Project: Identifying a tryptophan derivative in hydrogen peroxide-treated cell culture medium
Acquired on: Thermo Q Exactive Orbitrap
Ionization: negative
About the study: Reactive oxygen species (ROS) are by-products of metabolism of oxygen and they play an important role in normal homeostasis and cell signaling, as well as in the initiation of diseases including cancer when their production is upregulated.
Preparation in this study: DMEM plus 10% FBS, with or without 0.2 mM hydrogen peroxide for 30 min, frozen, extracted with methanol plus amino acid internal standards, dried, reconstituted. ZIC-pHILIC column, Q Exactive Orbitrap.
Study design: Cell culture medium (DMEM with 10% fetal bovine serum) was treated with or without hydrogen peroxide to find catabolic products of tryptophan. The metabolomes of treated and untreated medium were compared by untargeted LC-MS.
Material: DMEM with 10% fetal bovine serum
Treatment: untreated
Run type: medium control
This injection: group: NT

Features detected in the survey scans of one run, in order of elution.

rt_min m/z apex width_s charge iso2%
24.40 98.966 5.3e4 26 - -
24.40 196.935 4.6e4 9 - -
24.40 286.922 4.0e4 9 - -
24.40 264.908 3.7e4 7 - -
24.43 292.908 7.6e4 15 - -
24.43 226.271 5.3e4 6 - -
24.43 352.894 4.1e4 8 - -
24.43 82.029 4.1e4 14 - -
24.47 238.913 1.1e5 31 - -
24.47 394.851 1.0e5 42 - -
24.47 905.076 8.7e4 8 - -
24.47 93.018 7.6e4 33 - -
24.47 450.842 7.6e4 10 - -
24.47 436.835 6.4e4 12 - -
24.47 142.981 4.9e4 10 - -
24.50 401.016 2.2e5 8 - -
24.50 228.957 2.2e5 38 - -
24.50 224.906 1.4e5 20 - -
24.50 548.829 1.3e5 29 - -
24.50 311.892 1.2e5 40 - -
24.50 346.888 1.1e5 36 - -
24.50 250.920 7.0e4 17 - -
24.54 421.379 2.2e5 28 - -
24.54 560.818 1.9e5 21 - -
24.54 166.917 1.8e5 38 - -
24.54 822.756 1.8e5 24 - -
24.54 364.874 1.4e5 37 - -
24.54 208.954 1.3e5 33 - -
24.54 68.601 1.3e5 14 - -
24.54 367.753 1.3e5 29 - -
24.54 114.935 1.2e5 84 - -
24.54 85.453 1.2e5 18 - -
24.54 185.013 9.0e4 44 - -
24.54 787.809 7.9e4 26 - -
24.54 326.892 7.1e4 14 - -
24.57 91.039 1.9e5 43 - -
24.57 122.941 1.7e5 18 - -
24.57 505.862 1.3e5 16 - -
24.57 853.755 1.1e5 18 - -
24.57 201.335 9.5e4 31 - -
24.57 121.881 8.8e4 37 - -
24.57 93.243 7.4e4 19 - -
24.57 131.310 7.3e4 20 - -
24.57 206.895 5.6e4 33 - -
24.60 122.991 2.1e5 39 - -
24.60 348.003 2.1e5 26 - -
24.60 291.895 2.0e5 42 - -
24.60 143.990 2.0e5 23 - -
24.60 186.972 1.9e5 41 - -
24.60 166.996 1.9e5 39 - -
24.60 145.006 1.8e5 14 - -
24.60 739.261 1.8e5 23 2 -
24.60 950.689 1.8e5 14 - -
24.60 353.889 1.6e5 28 - -
24.60 983.675 1.6e5 21 - -
24.60 226.268 1.5e5 24 - -
24.60 163.073 1.4e5 20 - -
24.60 905.065 1.4e5 28 - -
24.60 683.775 1.4e5 12 - -
24.60 789.781 1.4e5 21 - -
24.60 368.009 1.4e5 14 - -
24.60 628.516 1.4e5 29 - -
24.60 864.720 1.3e5 24 - -
24.60 112.022 1.2e5 28 - -
24.60 970.685 1.2e5 24 - -
24.60 228.744 1.1e5 22 - -
24.60 229.121 1.1e5 29 - -
24.60 653.318 1.0e5 19 - -
24.60 602.309 1.0e5 23 - -
24.60 134.594 9.4e4 29 - -
24.60 185.012 9.4e4 19 - -
24.60 366.884 9.3e4 12 - -
24.60 472.840 9.2e4 31 - -
24.60 461.774 9.2e4 19 - -
24.60 384.876 9.2e4 30 - -
24.60 402.884 8.8e4 32 - -
24.60 100.564 8.6e4 14 - -
24.60 692.783 8.1e4 25 - -
24.60 556.238 8.0e4 21 - -
24.60 273.003 7.5e4 23 - -
24.60 138.424 7.3e4 37 - -
24.60 194.646 7.2e4 37 - -
24.60 95.962 7.0e4 19 - -
24.60 503.824 6.9e4 12 - -
24.60 272.840 6.8e4 28 - -
24.60 67.604 6.6e4 32 - -
24.60 121.256 5.9e4 23 - -
24.64 326.406 2.2e5 14 2 -
24.64 527.344 2.0e5 14 2 -
24.64 833.748 2.0e5 20 - -
24.64 769.772 1.9e5 21 - -
24.64 798.801 1.9e5 14 - -
24.64 547.354 1.6e5 25 2 -
24.64 608.853 1.5e5 21 - -
24.64 485.352 1.5e5 18 - -
24.64 703.827 1.5e5 12 - -
24.64 82.973 1.4e5 27 - -
24.64 772.247 1.4e5 21 2 -
24.64 527.331 1.4e5 16 - -
24.64 688.138 1.4e5 16 - -
24.64 452.380 1.4e5 26 - -
24.64 356.885 1.2e5 38 - -
24.64 906.737 1.2e5 18 - -
24.64 168.972 1.2e5 31 - -
24.64 269.004 1.1e5 28 - -
24.64 432.857 1.1e5 31 - -
24.64 353.543 1.1e5 28 - -
24.64 283.913 1.1e5 12 - -
24.64 695.311 1.1e5 10 - -
24.64 752.770 1.1e5 16 - -
24.64 311.897 1.1e5 28 - -
24.64 71.541 9.6e4 16 - -
24.64 558.344 9.5e4 28 2 -
24.64 417.863 9.1e4 27 - -
24.64 864.747 8.7e4 19 - -
24.64 283.906 8.6e4 42 - -
24.64 180.925 8.6e4 33 - -
24.64 226.270 7.7e4 20 - -
24.64 386.880 7.6e4 16 - -
24.64 73.259 7.5e4 23 - -
24.64 133.888 7.0e4 16 - -
24.64 207.003 6.8e4 35 - -
24.64 80.024 6.7e4 33 - -
24.64 88.387 6.1e4 33 - -
24.64 69.836 5.5e4 20 - -
24.64 330.871 5.3e4 34 - -
24.67 855.729 2.2e5 20 - -
24.67 482.878 2.1e5 21 - -
24.67 146.979 2.1e5 32 - -
24.67 74.269 2.1e5 26 - -
24.67 107.035 2.0e5 26 - -
24.67 648.119 2.0e5 16 - -
24.67 800.773 2.0e5 16 - -
24.67 767.415 1.9e5 16 - -
24.67 83.024 1.9e5 27 - -
24.67 418.905 1.9e5 18 - -
24.67 150.962 1.9e5 30 - -
24.67 661.835 1.9e5 28 - -
24.67 241.921 1.8e5 18 - -
24.67 866.719 1.8e5 16 - -
24.67 696.781 1.7e5 27 - -
24.67 725.809 1.5e5 26 - -
24.67 724.776 1.5e5 16 - -
24.67 838.059 1.5e5 21 - -
24.67 85.453 1.5e5 18 - -
24.67 377.902 1.4e5 8 - -
24.67 825.230 1.4e5 22 - -
24.67 569.336 1.3e5 23 2 -
24.67 505.362 1.3e5 23 - -
24.67 182.999 1.3e5 24 - -
24.67 580.327 1.2e5 23 - -
24.67 878.212 1.2e5 14 - -
24.67 91.416 1.2e5 24 - -
24.67 845.226 1.1e5 24 - -
24.67 303.909 1.1e5 25 - -
24.67 577.852 1.0e5 28 - -
24.67 708.804 1.0e5 18 - -
24.67 78.487 9.5e4 26 - -
24.67 115.443 9.4e4 30 - -
24.67 789.741 9.3e4 19 - -
24.67 92.024 9.3e4 117 - -
24.67 88.386 8.7e4 26 - -
24.67 74.268 8.6e4 28 - -
24.67 180.765 8.5e4 14 - -
24.67 248.972 7.8e4 16 - -
24.67 68.959 7.7e4 27 - -
24.67 79.939 7.5e4 14 - -
24.67 122.035 7.3e4 19 - -
24.67 79.998 7.0e4 33 - -
24.67 290.932 6.3e4 23 - -
24.67 80.069 6.3e4 28 - -
24.67 108.658 6.1e4 29 - -
24.67 187.000 6.0e4 28 - -
24.67 70.928 5.4e4 29 - -
24.71 860.050 1.9e5 10 - -
24.71 81.990 1.7e5 24 - -
24.71 655.290 1.6e5 16 - -
24.71 296.919 1.5e5 29 - -
24.71 792.243 1.3e5 21 - -
24.71 379.874 1.3e5 28 - -
24.71 368.011 1.2e5 15 - -
24.71 756.808 1.2e5 23 - -
24.71 842.762 1.2e5 21 - -
24.71 538.335 1.2e5 18 - -
24.71 258.559 1.2e5 28 - -
24.71 622.318 1.1e5 27 - -
24.71 461.768 1.1e5 32 - -
24.71 279.343 1.1e5 27 - -
24.71 69.786 1.1e5 26 - -
24.71 186.999 1.1e5 33 - -
24.71 245.958 1.1e5 18 - -
24.71 468.856 9.5e4 18 - -
24.71 473.846 9.2e4 21 - -
24.71 200.944 8.9e4 22 - -
24.71 133.887 8.8e4 33 - -
24.71 703.516 8.7e4 29 - -
24.71 100.563 8.1e4 31 - -
24.71 829.802 6.9e4 28 - -
24.71 591.318 6.6e4 24 - -
24.71 78.294 6.5e4 23 - -
24.74 719.265 2.1e5 28 - -
24.74 714.817 2.0e5 22 - -
24.74 650.844 1.7e5 27 - -
24.74 145.006 1.6e5 15 - -
24.74 727.781 1.5e5 24 - -
24.74 702.794 1.4e5 20 - -
24.74 873.384 1.3e5 16 - -
24.74 162.846 1.3e5 32 - -
24.74 367.756 1.1e5 14 - -
24.74 410.388 1.1e5 23 - -
24.74 409.867 9.9e4 14 - -
24.74 157.130 9.3e4 28 - -
24.74 268.846 8.7e4 21 - -
24.74 184.922 8.5e4 25 - -
24.74 178.962 8.3e4 33 - -
24.74 242.945 6.6e4 39 - -
24.74 353.546 6.5e4 20 - -
24.74 507.334 5.9e4 25 - -
24.74 81.968 5.1e4 15 - -
24.77 334.787 2.2e5 30 - -
24.77 686.278 2.2e5 24 - -
24.77 747.791 2.1e5 22 - -
24.77 122.992 2.0e5 12 - -
24.77 780.764 1.6e5 21 - -
24.77 813.736 1.6e5 24 - -
24.77 368.397 1.5e5 31 - -
24.77 347.769 1.5e5 17 - -
24.77 348.005 1.4e5 12 - -
24.77 421.880 1.4e5 26 - -
24.77 358.909 1.3e5 26 - -
24.77 123.016 1.3e5 28 - -
24.77 402.372 1.2e5 23 - -
24.77 710.119 1.1e5 18 - -
24.77 694.152 1.0e5 14 - -
24.77 373.885 9.1e4 18 - -
24.77 502.888 7.6e4 28 - -
24.77 69.836 7.5e4 15 - -
24.77 255.233 6.6e4 17 - -
24.77 77.329 6.2e4 8 - -
24.77 140.947 4.4e4 23 - -
24.81 123.970 2.1e5 40 - -
24.81 261.918 2.0e5 22 - -
24.81 207.953 1.6e5 38 - -
24.81 364.880 1.2e5 26 - -
24.81 362.892 1.2e5 26 - -
24.81 450.842 1.2e5 20 - -
24.81 268.844 1.1e5 33 - -
24.81 163.073 1.1e5 14 - -
24.81 184.921 9.7e4 39 - -
24.81 494.371 9.7e4 27 - -
24.81 157.131 7.8e4 20 - -
24.81 94.963 5.8e4 20 - -
24.84 397.860 1.3e5 34 - -
24.87 303.903 1.3e5 13 - -
24.87 438.865 6.8e4 16 - -
24.87 326.892 5.6e4 12 - -
24.87 269.006 5.5e4 12 - -
24.87 434.856 4.4e4 9 - -
24.89 91.039 1.5e5 5 - -
24.89 400.719 1.1e5 8 - -
24.89 399.871 1.1e5 37 - -
24.89 334.783 1.1e5 10 - -
24.89 224.915 6.4e4 24 - -
24.89 417.856 5.5e4 11 - -
24.91 93.018 9.8e4 24 - -
24.91 333.899 9.0e4 9 - -
24.91 226.266 4.5e4 9 - -
24.93 101.040 7.0e4 5 - -
24.93 162.847 6.0e4 5 - -
24.93 226.936 4.3e4 15 - -
24.93 80.069 4.2e4 10 - -
24.93 105.045 4.0e4 10 - -
24.96 250.920 9.7e4 19 - -
24.96 101.060 8.1e4 7 - -
24.98 91.039 1.8e5 5 - -
24.98 96.984 3.5e4 35 - -
24.98 81.045 3.4e4 80 - -
24.98 368.872 2.9e4 10 - -
25.00 224.906 1.0e5 23 - -
25.00 122.942 9.5e4 14 - -
25.00 306.922 5.0e4 15 - -
25.00 82.029 4.7e4 9 - -
25.00 144.943 4.0e4 11 - -
25.00 268.846 3.1e4 9 - -
25.02 200.957 2.2e5 22 - -
25.02 266.929 1.3e5 51 - -
25.02 292.908 8.3e4 16 - -
25.02 184.922 6.3e4 9 - -
25.02 145.051 5.4e4 7 - -
25.02 196.935 5.3e4 17 - -
25.02 134.035 4.3e4 11 - -
25.02 286.922 4.1e4 11 - -
25.02 264.908 3.9e4 9 - -
25.02 133.051 3.9e4 7 - -
25.02 212.957 3.3e4 9 - -
25.02 157.050 2.4e4 9 - -
25.04 262.907 1.6e5 27 - -
25.04 158.934 1.4e5 25 - -
25.04 332.901 9.1e4 21 - -
25.04 264.899 8.3e4 48 - -
25.04 166.996 7.7e4 6 - -
25.04 158.943 6.4e4 19 - -
25.06 91.039 1.7e5 6 - -
25.06 134.985 1.2e5 22 - -
25.08 222.914 2.2e5 25 - -
25.08 180.957 1.6e5 33 - -
25.08 94.997 4.2e4 11 - -
25.08 98.966 3.6e4 29 - -
25.08 283.264 2.9e4 7 - -
25.08 194.868 2.3e4 6 - -
25.10 160.964 6.7e4 23 - -
25.10 100.929 2.3e4 7 - -
25.12 140.965 1.2e5 27 1 -
25.14 83.024 1.7e5 37 - -
25.14 109.040 1.6e5 23 - -
25.14 122.035 8.9e4 9 - -
25.14 136.051 8.1e4 9 - -
25.14 145.051 5.7e4 9 - -
25.14 148.051 5.7e4 9 - -
25.14 91.029 5.5e4 13 - -
25.14 178.975 5.4e4 26 - -
25.14 108.019 5.0e4 9 - -
25.14 68.013 4.3e4 9 - -
25.14 131.035 4.1e4 8 - -
25.14 95.024 3.4e4 10 - -
25.14 150.066 3.4e4 9 - -
25.14 121.051 3.3e4 18 - -
25.14 149.046 3.3e4 9 - -
25.14 107.024 3.0e4 8 - -
25.14 90.009 2.5e4 9 - -
25.14 111.055 2.5e4 12 - -
25.14 97.040 2.4e4 33 - -
25.14 138.066 2.4e4 9 - -
25.14 177.077 2.3e4 15 - -
25.16 132.056 5.6e4 10 - -
25.16 163.062 5.0e4 9 - -
25.16 175.062 3.5e4 7 - -
25.16 91.005 2.9e4 19 - -
25.16 121.040 2.8e4 17 - -
25.18 91.039 1.6e5 13 - -
25.18 194.952 5.5e4 18 - -
25.21 107.043 3.0e4 8 - -
25.23 93.018 6.8e4 16 - -
25.27 375.869 2.4e4 10 - -
25.27 194.905 2.4e4 14 - -
25.30 146.965 1.6e5 14 - -
25.30 116.927 3.9e4 20 - -
25.30 355.873 3.5e4 10 - -
25.30 408.855 3.3e4 10 - -
25.32 416.842 7.7e4 10 - -
25.32 154.946 3.9e4 22 - -
25.34 350.870 7.3e4 10 - -
25.37 244.906 1.9e5 11 - -
25.37 310.878 1.2e5 10 - -
25.37 173.957 2.6e4 22 - -
25.39 326.852 7.9e4 9 - -
25.39 366.844 4.1e4 9 - -
25.39 432.816 3.9e4 7 - -
25.39 288.896 2.8e4 10 - -
25.41 178.933 1.5e5 16 - -
25.41 448.790 3.1e4 7 - -
25.44 260.880 1.5e5 19 - -
25.44 382.818 3.4e4 9 - -
25.46 304.870 4.1e4 20 - -
25.46 404.826 2.5e4 23 - -
25.46 262.878 2.3e4 19 - -
25.49 342.825 7.4e4 19 - -
25.49 116.981 7.0e4 6 - -
25.49 398.792 2.9e4 16 - -
25.51 91.039 1.7e5 13 - -
25.51 480.738 2.6e4 10 - -
25.53 93.018 7.6e4 16 - -
25.56 116.982 1.3e5 7 - -
25.56 116.936 1.2e5 9 - -
25.56 160.912 5.3e4 7 - -
25.56 117.954 5.1e4 42 - -
25.56 94.963 4.2e4 14 - -
25.56 221.890 3.7e4 27 - -
25.56 244.931 3.1e4 37 - -
25.56 91.006 2.7e4 9 - -
25.56 216.931 2.4e4 39 - -
25.59 200.941 1.9e5 33 - -
25.59 140.939 4.5e4 38 - -
25.59 117.027 2.5e4 18 - -
25.61 156.951 6.5e4 28 - -
25.61 134.924 2.5e4 35 - -
25.63 116.981 1.8e5 9 - -
25.63 194.907 1.2e5 26 - -
25.63 160.985 7.9e4 9 - -
25.63 236.926 5.5e4 9 - -
25.63 140.004 5.2e4 11 - -
25.63 96.001 4.4e4 9 - -
25.63 72.980 3.0e4 12 - -
25.66 282.888 1.2e5 26 - -
25.66 382.844 5.8e4 24 - -
25.66 115.974 5.8e4 23 - -
25.66 322.842 5.7e4 24 - -
25.66 520.757 4.1e4 20 - -
25.66 239.862 3.7e4 17 - -
25.66 198.956 3.5e4 21 - -
